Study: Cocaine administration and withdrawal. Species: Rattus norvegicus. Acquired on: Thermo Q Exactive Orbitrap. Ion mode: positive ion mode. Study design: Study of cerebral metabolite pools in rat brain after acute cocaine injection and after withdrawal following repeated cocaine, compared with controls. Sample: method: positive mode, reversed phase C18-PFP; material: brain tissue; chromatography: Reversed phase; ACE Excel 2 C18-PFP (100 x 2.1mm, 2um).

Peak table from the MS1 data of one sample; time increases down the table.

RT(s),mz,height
77,107.2,3.0e5
77,221.1,2.3e5
77,391.0,1.8e5
77,332.1,1.4e5
77,330.7,1.4e5
77,225.1,3.1e6
77,353.7,2.6e5
77,162.0,2.6e5
77,223.1,1.9e5
78,130.1,9.2e5
78,241.2,3.3e5
78,147.0,3.1e5
78,348.1,1.7e5
78,387.2,1.2e5
78,288.8,1.9e5
79,233.2,2.8e5
79,186.1,6.4e6
79,429.8,9.5e5
79,374.1,1.8e5
80,488.7,5.6e5
80,429.0,2.0e5
80,182.1,1.2e6
80,425.7,1.9e5
80,245.1,1.2e6
81,118.2,8.1e5
81,326.1,1.8e5
82,196.1,6.4e5
82,174.2,1.4e5
82,119.1,3.0e5
82,238.1,8.3e5
82,136.1,1.2e5
83,181.1,2.0e5
83,364.9,1.3e5
83,386.0,2.4e5
84,164.1,4.0e5
84,260.2,1.9e5
84,145.2,1.9e5
85,175.2,1.3e5
85,135.1,1.6e5
85,346.0,1.5e5
85,152.1,1.5e5
86,262.2,1.1e6
86,476.6,2.0e5
86,223.8,1.7e5
86,191.9,1.3e5
87,132.1,5.2e7
87,262.8,2.7e6
87,537.9,3.0e5
87,86.3,2.3e5
87,252.1,4.0e5
87,276.1,1.7e5
89,284.0,8.7e5
89,551.8,3.9e5
89,135.1,1.9e7
89,268.9,1.3e6
89,536.8,1.2e6
89,402.7,1.1e6
89,402.1,3.5e5
89,399.8,2.5e6
89,265.8,1.3e6
89,398.9,3.6e5
90,132.2,4.7e7
90,262.1,4.4e5
90,86.3,1.7e5
90,191.9,1.4e5
90,223.8,1.3e5
90,262.8,2.1e6
90,96.2,2.2e5
92,255.5,1.3e5
93,159.1,3.0e5
94,126.1,2.6e5
94,212.1,1.5e5
95,294.1,3.6e6
95,194.2,1.3e5
95,180.2,6.5e5
96,288.1,1.9e5
96,371.1,4.7e5
97,285.1,2.4e5
98,162.1,2.1e5
98,186.1,1.6e5
99,183.1,2.0e5
99,96.1,2.0e5
100,198.1,2.7e5
100,285.1,1.9e5
100,179.1,1.5e5
102,133.1,1.5e5
103,209.1,6.2e6
103,243.3,1.6e5
103,298.0,2.8e5
105,283.0,1.4e5
106,250.2,1.2e5
109,413.9,1.3e5
110,347.0,4.1e5
110,360.1,1.9e5
110,174.2,1.8e7
110,338.9,5.0e5
110,247.2,2.5e5
110,151.2,1.3e5
111,166.1,4.7e7
111,330.8,2.3e6
